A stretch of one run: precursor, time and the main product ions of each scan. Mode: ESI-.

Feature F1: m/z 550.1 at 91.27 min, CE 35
532.7:172
531.9:411
514.0:523
504.3:268
493.4:94
492.3:98
454.3:1000
234.9:95
219.9:443
201.8:186

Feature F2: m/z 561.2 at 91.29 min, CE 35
543.5:281
542.6:448
538.0:180
531.0:119
525.1:357
517.5:129
516.7:129
515.6:497
514.8:1000
481.2:283

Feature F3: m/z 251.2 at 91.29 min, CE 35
251.0:244
235.9:83
233.1:268
223.3:76
215.1:116
209.2:1000
207.3:81
197.3:193
195.1:456
76.0:56

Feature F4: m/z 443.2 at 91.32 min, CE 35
434.1:216
425.0:734
407.4:331
399.2:206
397.3:346
390.5:168
388.6:248
387.3:1000
353.4:350
293.2:432

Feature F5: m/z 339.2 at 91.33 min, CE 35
325.3:335
324.5:132
323.3:1000
309.3:68
305.3:69
298.9:70
297.4:388
296.8:131
279.2:71
255.2:39

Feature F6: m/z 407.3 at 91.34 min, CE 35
389.3:1000
343.4:22

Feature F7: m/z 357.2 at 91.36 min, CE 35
341.4:264
340.3:54
339.3:1000
323.2:72
315.1:72
299.1:121
297.3:96
243.4:80
201.0:70
171.1:65

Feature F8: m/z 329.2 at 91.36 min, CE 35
313.3:68
311.3:1000
295.4:37
293.3:72
285.2:60
267.1:110
255.0:27
249.3:162
242.9:25
197.4:34

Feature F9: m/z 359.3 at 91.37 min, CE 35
344.5:25
343.7:35
342.4:917
341.3:1000

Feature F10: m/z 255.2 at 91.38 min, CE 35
237.2:603
227.1:21
211.1:1000
193.0:22
183.1:31

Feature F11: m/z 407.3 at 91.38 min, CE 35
389.4:1000
343.5:23

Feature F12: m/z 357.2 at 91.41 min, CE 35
341.4:156
339.3:1000
323.2:78
315.3:48
313.2:72
299.2:64
285.5:52
271.1:46
229.2:44
186.9:32

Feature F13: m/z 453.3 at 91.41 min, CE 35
436.1:24
435.1:120
417.2:29
409.6:28
407.3:1000
365.4:22
200.9:74

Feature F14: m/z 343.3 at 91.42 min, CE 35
327.4:42
326.2:34
325.3:1000
315.1:58
311.3:43
299.3:30
298.6:73
271.9:23

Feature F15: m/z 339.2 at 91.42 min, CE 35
326.5:34
325.2:325
324.0:44
323.2:1000
298.4:47
297.3:474
294.8:43
279.2:52
276.6:35
215.2:37

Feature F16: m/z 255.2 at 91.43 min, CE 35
239.3:22
237.9:33
237.2:566
236.1:28
211.2:1000
195.1:22
183.1:25
97.0:21

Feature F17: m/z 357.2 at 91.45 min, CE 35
341.3:214
339.3:1000
323.4:83
313.4:58
310.4:57
299.4:88
271.2:49
257.3:54
243.1:63
201.1:39

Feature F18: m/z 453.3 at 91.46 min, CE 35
436.2:21
435.1:77
417.2:28
409.4:53
407.4:1000

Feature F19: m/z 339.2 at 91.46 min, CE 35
325.2:343
323.2:1000
321.7:40
309.2:25
298.4:54
297.4:539
295.4:30
279.4:27
263.1:26
184.7:23

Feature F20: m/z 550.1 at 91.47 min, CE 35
532.3:249
531.6:142
514.3:117
513.5:124
506.1:222
505.1:327
478.4:141
461.8:135
454.1:1000
219.9:529

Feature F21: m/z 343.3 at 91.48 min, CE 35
327.4:64
326.3:48
325.3:1000
311.2:90
299.3:130
298.3:51
297.1:29
285.1:34
263.3:38
235.1:26

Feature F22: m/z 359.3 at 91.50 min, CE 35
343.4:26
341.3:1000

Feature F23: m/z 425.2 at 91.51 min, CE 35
408.2:202
407.3:1000
382.7:91
381.4:285
380.5:72
379.1:124
363.3:57
357.3:101
335.3:58
327.1:49

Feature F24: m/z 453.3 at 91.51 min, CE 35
435.8:39
435.0:78
407.4:1000

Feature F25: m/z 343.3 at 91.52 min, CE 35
327.3:107
326.5:41
325.3:1000
323.4:24
311.4:55
299.4:71
298.5:43
297.5:57
281.3:47
249.4:27

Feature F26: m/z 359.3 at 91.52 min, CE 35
344.3:35
343.3:74
342.3:819
341.3:1000

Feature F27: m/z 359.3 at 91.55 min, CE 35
343.3:42
341.3:1000

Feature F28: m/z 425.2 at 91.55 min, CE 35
408.2:297
407.1:1000
389.2:125
382.0:109
380.8:120
379.3:194
363.5:122
353.2:198
337.3:121
323.4:140

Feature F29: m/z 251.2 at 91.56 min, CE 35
251.2:193
236.0:42
235.1:91
233.1:304
223.1:66
219.3:59
214.9:95
209.3:1000
206.9:68
195.2:233

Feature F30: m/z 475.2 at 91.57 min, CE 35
460.3:211
457.9:247
457.0:1000
455.3:176
431.3:880
429.4:177
420.9:299
403.1:248
375.7:254
184.9:181

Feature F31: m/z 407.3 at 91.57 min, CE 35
389.3:1000
343.4:23

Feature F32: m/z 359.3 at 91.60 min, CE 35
343.3:42
341.3:1000

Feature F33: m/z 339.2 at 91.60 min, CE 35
323.3:497
321.9:82
321.2:1000
311.4:53
303.3:65
295.0:32
271.4:151
245.3:42
223.3:26
183.0:131

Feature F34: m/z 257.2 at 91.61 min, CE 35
241.0:344
239.9:152
239.1:1000
237.1:101
229.3:106
213.2:364
211.2:430
197.2:78
195.1:196
153.1:62

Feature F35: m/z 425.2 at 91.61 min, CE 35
410.0:254
408.3:178
407.3:1000
406.0:133
381.3:656
378.7:245
363.4:141
353.3:137
279.1:119
277.4:125

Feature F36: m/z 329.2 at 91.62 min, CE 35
313.3:129
311.3:1000
293.3:54
286.9:38
286.0:31
285.0:67
275.7:21
267.2:63
249.2:118
235.0:64

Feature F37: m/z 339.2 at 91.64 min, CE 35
323.3:313
322.2:41
321.3:1000
295.2:34
279.2:26
271.2:95
183.1:95

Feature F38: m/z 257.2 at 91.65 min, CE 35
241.2:236
239.2:1000
221.2:107
220.6:127
213.1:421
211.3:465
197.2:68
195.2:147
177.1:66
130.0:70

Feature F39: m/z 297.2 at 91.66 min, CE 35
281.5:54
279.3:537
261.9:219
255.0:51
253.2:1000
251.1:43
237.3:49
226.3:35
225.3:80
183.1:49

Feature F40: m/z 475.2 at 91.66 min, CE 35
457.3:1000
455.2:236
439.1:116
431.2:462
430.6:133
427.1:188
421.1:152
403.6:463
222.8:118
148.9:107

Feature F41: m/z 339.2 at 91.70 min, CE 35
323.2:365
321.3:1000
303.4:31
295.2:56
271.4:132
263.1:28
197.1:24
183.0:96

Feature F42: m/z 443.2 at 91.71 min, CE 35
425.4:381
424.7:425
407.3:218
399.4:438
397.3:341
389.4:370
387.4:1000
353.3:453
335.2:187
259.4:215

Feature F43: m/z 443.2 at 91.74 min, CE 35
425.6:265
425.0:206
407.3:334
399.2:281
397.2:198
389.4:272
387.5:1000
355.4:211
353.3:371
337.2:271

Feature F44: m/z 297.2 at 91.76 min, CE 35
281.3:53
280.0:46
279.2:645
261.8:212
254.3:51
253.3:1000
251.0:45
225.3:60
197.1:40
183.1:128

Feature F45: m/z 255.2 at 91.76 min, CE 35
239.0:28
237.2:557
211.1:1000
183.2:41
113.0:24

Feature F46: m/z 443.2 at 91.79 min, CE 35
425.2:382
407.3:238
399.1:114
397.2:176
389.3:85
387.5:1000
355.4:89
353.4:292
225.1:118
179.2:94

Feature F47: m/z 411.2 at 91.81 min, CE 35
395.2:194
393.3:998
392.4:338
391.7:227
369.2:144
367.1:637
353.2:324
343.4:197
339.4:1000
155.0:132

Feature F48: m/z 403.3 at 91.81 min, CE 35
387.2:97
385.4:1000
384.8:281
367.3:110
359.3:204
357.2:232
355.4:96
341.8:81
271.6:100
187.0:101

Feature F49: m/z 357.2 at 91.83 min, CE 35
341.3:197
339.2:1000
323.4:79
315.4:73
313.2:28
299.4:59
257.2:43
215.1:34
201.1:34
199.1:34

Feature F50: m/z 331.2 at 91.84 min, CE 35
316.1:96
314.9:107
313.4:1000
312.7:447
287.2:284
285.2:116
269.3:116
268.3:165
257.1:81
251.3:325

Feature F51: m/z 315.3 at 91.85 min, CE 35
299.1:79
298.2:31
297.2:1000
279.1:24
271.1:53
269.3:36
255.2:51
254.3:64
253.4:362
221.1:22

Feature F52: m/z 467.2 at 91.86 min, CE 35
451.3:33
450.4:280
449.3:1000
439.3:25
423.3:64
421.0:23
415.5:27
403.5:26
195.0:22

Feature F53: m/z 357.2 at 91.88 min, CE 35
341.4:168
339.3:1000
323.3:40
321.2:27
315.4:41
299.2:28
297.2:50
271.2:38
257.1:35
215.2:30

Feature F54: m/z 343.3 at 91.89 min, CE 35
327.4:85
326.2:24
325.3:1000
311.3:69
299.1:26
297.1:24
285.2:28
274.8:26

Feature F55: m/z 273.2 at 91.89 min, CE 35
257.2:68
255.2:1000
237.2:189
231.1:39
229.1:203
215.0:83
213.0:106
211.3:761
147.2:38
115.0:43

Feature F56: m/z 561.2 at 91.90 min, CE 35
545.4:317
543.7:468
542.7:314
533.6:167
517.3:305
515.9:273
515.1:1000
498.6:276
461.1:224
243.0:163

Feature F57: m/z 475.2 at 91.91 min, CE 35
458.1:114
457.1:1000
431.5:274
421.2:126
407.6:82
403.3:104
386.3:134
343.6:71
335.2:120
152.9:82

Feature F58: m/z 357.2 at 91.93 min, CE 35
341.3:262
339.3:1000
325.3:27
323.3:73
321.4:27
313.3:78
285.3:53
271.3:79
243.2:30
227.3:29

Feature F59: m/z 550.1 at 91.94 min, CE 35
535.6:98
532.3:135
531.6:396
514.4:377
512.4:154
505.3:101
454.2:1000
219.9:887
217.9:132
201.8:90

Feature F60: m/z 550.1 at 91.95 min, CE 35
534.6:177
533.4:346
516.2:178
514.3:192
508.4:180
506.3:555
505.5:338
456.4:1000
221.8:785
220.0:448

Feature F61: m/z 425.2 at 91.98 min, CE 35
408.2:439
407.2:1000
390.1:161
389.5:339
382.1:123
380.9:423
379.6:175
365.3:117
353.3:132
327.4:202

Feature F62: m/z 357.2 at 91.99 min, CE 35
343.3:71
341.3:1000
315.0:29

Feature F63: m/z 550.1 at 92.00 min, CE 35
542.0:313
532.9:336
532.1:771
522.3:139
514.1:410
511.6:153
503.4:456
454.3:1000
375.2:157
219.8:893

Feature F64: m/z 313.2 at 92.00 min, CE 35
299.1:49
297.3:1000
271.8:32
271.0:27
270.2:24
257.7:32
255.2:61
253.3:325
235.3:42
199.3:35

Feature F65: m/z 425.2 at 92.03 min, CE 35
408.3:73
407.3:1000
397.4:77
381.7:71
380.9:131
379.3:123
363.7:70
353.4:265
341.1:83
327.4:63

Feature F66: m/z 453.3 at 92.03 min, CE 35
436.0:32
435.3:64
434.6:25
409.6:34
407.3:1000

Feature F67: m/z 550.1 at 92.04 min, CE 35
535.1:151
533.0:223
532.2:197
531.5:196
514.1:270
505.5:184
504.2:158
490.2:158
454.3:1000
219.9:404

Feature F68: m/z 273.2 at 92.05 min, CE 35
257.0:51
255.2:860
230.0:68
229.1:119
226.2:34
214.8:51
213.0:49
211.2:1000
183.3:34
179.0:34

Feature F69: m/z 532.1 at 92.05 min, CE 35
515.0:227
514.1:322
497.3:335
496.3:1000
495.7:113
471.4:134
313.1:128
299.0:114
285.1:130
257.9:111

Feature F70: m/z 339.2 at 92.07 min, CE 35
323.2:263
322.0:33
321.2:1000
311.2:36
303.2:54
295.0:30
277.3:41
271.3:72
268.4:26
183.0:107

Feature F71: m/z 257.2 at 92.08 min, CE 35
242.8:79
239.1:1000
221.0:246
215.4:117
213.1:821
211.2:283
201.9:73
197.1:99
195.2:156
185.1:177

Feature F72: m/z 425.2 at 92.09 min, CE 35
407.4:1000
389.0:100
381.3:218
379.1:184
371.1:121
363.5:75
353.3:80
277.4:75
268.8:124
253.1:79

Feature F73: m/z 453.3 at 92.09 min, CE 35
435.0:62
409.1:25
407.4:1000

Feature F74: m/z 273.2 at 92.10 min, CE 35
257.1:35
255.1:1000
244.9:51
229.1:173
215.1:82
214.2:26
213.1:41
211.1:673
198.9:35
179.3:32

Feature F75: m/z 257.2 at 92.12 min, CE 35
241.0:88
239.1:1000
237.2:101
229.3:88
221.0:181
213.0:310
211.2:333
197.1:99
135.0:51
93.0:50

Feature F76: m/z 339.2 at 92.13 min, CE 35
339.5:39
323.3:332
322.0:74
321.3:1000
311.3:37
295.2:43
277.2:51
271.2:78
245.3:48
183.1:78

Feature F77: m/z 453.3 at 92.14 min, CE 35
435.2:103
409.1:34
407.3:1000
200.9:30

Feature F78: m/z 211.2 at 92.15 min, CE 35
195.2:1000
193.2:503
183.3:745
182.1:86
169.2:151
167.0:295
152.9:55
135.0:62
96.9:87
70.8:87

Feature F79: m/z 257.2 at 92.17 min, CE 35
241.3:197
239.2:1000
213.1:224
211.2:427
196.9:38
183.1:122
171.2:67
143.1:49
109.0:52
92.8:66

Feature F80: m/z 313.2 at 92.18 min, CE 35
297.2:170
295.2:937
277.3:67
269.3:200
268.2:86
267.2:217
253.3:1000
251.3:420
241.3:61
213.1:80

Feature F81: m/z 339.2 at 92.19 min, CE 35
323.4:352
322.0:48
321.3:1000
295.3:140
285.1:28
271.4:164
267.2:22
253.4:25
198.1:31
183.0:72

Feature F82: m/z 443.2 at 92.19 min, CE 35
425.1:613
407.2:138
397.5:122
389.5:181
388.8:216
387.4:1000
375.0:151
353.3:449
339.3:134
335.3:177

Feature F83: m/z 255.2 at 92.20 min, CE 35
239.2:24
238.2:27
237.2:385
211.2:1000
183.2:21

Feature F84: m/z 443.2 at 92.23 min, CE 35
434.5:166
425.5:245
401.9:137
397.4:298
389.4:342
388.6:170
387.4:1000
353.3:434
335.3:160
311.2:142

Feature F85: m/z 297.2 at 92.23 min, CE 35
297.1:29
281.2:52
279.3:593
269.2:37
261.8:190
253.3:1000
225.3:65
222.9:37
203.0:41
183.0:188

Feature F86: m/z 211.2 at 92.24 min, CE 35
195.2:1000
193.2:387
183.2:744
169.0:48
167.2:248
152.9:56
149.0:58
136.8:67
112.9:75
87.0:55

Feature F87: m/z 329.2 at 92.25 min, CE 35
313.3:1000
312.3:103
303.3:100
299.2:79
287.1:205
285.1:90
277.4:78
269.3:154
251.3:359
129.0:73

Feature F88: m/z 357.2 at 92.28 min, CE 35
341.3:207
340.0:51
339.3:1000
323.2:74
315.3:58
313.3:73
299.3:74
285.3:51
257.3:63
243.2:62

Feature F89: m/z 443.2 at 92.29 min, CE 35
427.4:127
425.0:437
407.2:109
399.2:90
398.3:101
397.2:114
389.3:172
387.4:1000
369.4:177
353.3:329

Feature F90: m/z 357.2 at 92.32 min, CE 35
341.2:273
339.3:1000
323.2:83
315.4:40
313.5:45
299.3:85
285.4:41
257.2:43
201.2:39
199.0:40

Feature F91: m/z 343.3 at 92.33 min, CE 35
327.3:102
326.2:30
325.3:1000
311.2:52
307.1:35
299.3:33
297.2:33
295.3:22

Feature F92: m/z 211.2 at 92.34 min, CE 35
195.2:1000
193.1:518
183.1:602
175.0:65
169.0:63
167.0:188
155.4:77
152.9:116
93.3:38
85.0:38

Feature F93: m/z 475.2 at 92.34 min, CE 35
458.2:215
457.5:1000
431.3:624
429.0:326
421.5:267
420.9:256
419.4:285
403.5:359
385.3:249
345.3:238

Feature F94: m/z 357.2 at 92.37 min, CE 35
341.3:195
339.3:1000
323.4:39
321.2:53
313.3:48
299.2:60
297.3:43
285.2:46
257.2:50
243.2:35

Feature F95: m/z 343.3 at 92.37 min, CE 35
343.4:22
327.3:45
325.3:1000
315.3:21
311.4:64
299.1:90

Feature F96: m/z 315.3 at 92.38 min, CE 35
297.3:1000
283.0:28
272.0:42
271.1:71
269.0:53
255.3:48
253.3:380
221.2:21
217.2:23

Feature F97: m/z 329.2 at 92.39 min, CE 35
313.4:61
311.3:1000
293.3:111
285.2:47
283.3:31
267.2:60
249.1:228
235.1:84

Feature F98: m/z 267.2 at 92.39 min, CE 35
249.2:1000
247.3:23
239.2:45
225.2:73
224.3:31
223.2:100
221.1:36

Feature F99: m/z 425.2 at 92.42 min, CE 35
408.9:244
407.2:1000
390.4:159
383.8:248
380.9:288
379.4:403
353.3:358
352.7:207
327.4:236
324.2:183

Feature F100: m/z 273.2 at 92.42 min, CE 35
258.2:36
255.2:962
237.4:58
231.4:39
229.0:54
227.1:70
215.0:51
213.3:41
211.2:1000
111.1:24

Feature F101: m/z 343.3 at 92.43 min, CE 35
327.4:55
325.4:1000
311.4:87
299.1:44
297.4:33
283.2:25
263.1:42
227.3:21

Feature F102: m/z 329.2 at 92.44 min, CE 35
313.2:80
311.2:1000
293.3:71
285.2:57
267.3:121
249.3:188
235.3:49

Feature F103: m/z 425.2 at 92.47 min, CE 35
409.2:202
407.3:955
406.6:234
389.3:303
381.1:1000
379.1:362
353.3:481
345.5:281
336.8:249
299.5:153

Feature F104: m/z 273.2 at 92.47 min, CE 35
255.3:744
254.7:134
244.9:33
237.2:39
229.1:172
215.0:116
213.0:37
211.3:1000
168.9:35
116.8:33

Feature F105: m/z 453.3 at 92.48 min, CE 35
435.1:90
434.4:44
409.3:50
407.3:1000

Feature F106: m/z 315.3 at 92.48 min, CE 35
299.2:47
297.2:1000
296.0:25
279.4:67
271.2:42
257.2:42
255.1:27
253.3:460
247.0:44
221.4:53

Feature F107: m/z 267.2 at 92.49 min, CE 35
249.2:1000
225.4:33
223.2:91
207.3:20

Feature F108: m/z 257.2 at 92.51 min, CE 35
241.1:149
239.1:1000
229.2:88
220.9:68
213.2:360
211.2:297
199.1:53
197.1:72
195.2:101
93.0:42

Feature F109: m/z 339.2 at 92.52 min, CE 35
323.2:201
321.2:1000
311.4:41
295.3:73
277.3:26
276.5:20
271.3:110
245.1:22
183.0:67

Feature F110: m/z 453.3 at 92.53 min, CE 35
435.4:70
434.7:81
409.4:52
407.3:1000

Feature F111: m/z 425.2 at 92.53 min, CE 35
407.2:1000
381.6:303
380.3:276
379.2:622
355.5:380
353.3:194
349.5:171
325.5:188
241.2:261
212.9:335

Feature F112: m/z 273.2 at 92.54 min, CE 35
255.8:26
255.2:1000
241.3:28
229.0:94
227.1:25
214.7:31
211.2:888
179.1:37
160.0:20
101.0:24

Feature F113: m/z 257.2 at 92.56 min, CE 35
241.0:232
239.2:1000
221.1:43
215.3:45
213.1:420
211.2:625
197.2:203
193.3:48
163.1:62
93.2:39

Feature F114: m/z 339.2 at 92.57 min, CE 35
323.1:364
321.3:1000
296.3:22
295.1:84
285.1:41
277.4:33
271.4:81
184.1:37
183.0:85
100.8:23

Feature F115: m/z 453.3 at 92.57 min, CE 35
435.5:89
434.6:40
407.4:1000

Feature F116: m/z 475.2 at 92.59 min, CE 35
474.9:428
460.3:259
458.2:815
457.3:1000
431.2:773
429.4:385
403.4:396
267.2:211
211.0:151
153.0:360

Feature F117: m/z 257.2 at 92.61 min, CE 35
241.1:123
240.1:119
239.1:1000
229.4:175
222.0:48
220.9:89
213.2:384
211.2:505
197.2:160
195.0:62

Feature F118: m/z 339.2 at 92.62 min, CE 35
323.2:351
322.4:37
321.2:1000
303.3:56
295.2:73
277.2:27
271.3:165
245.3:44
183.1:145
169.9:37

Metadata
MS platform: LTQ-FT (Thermo Fisher Scientific)
Run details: blank injection
Data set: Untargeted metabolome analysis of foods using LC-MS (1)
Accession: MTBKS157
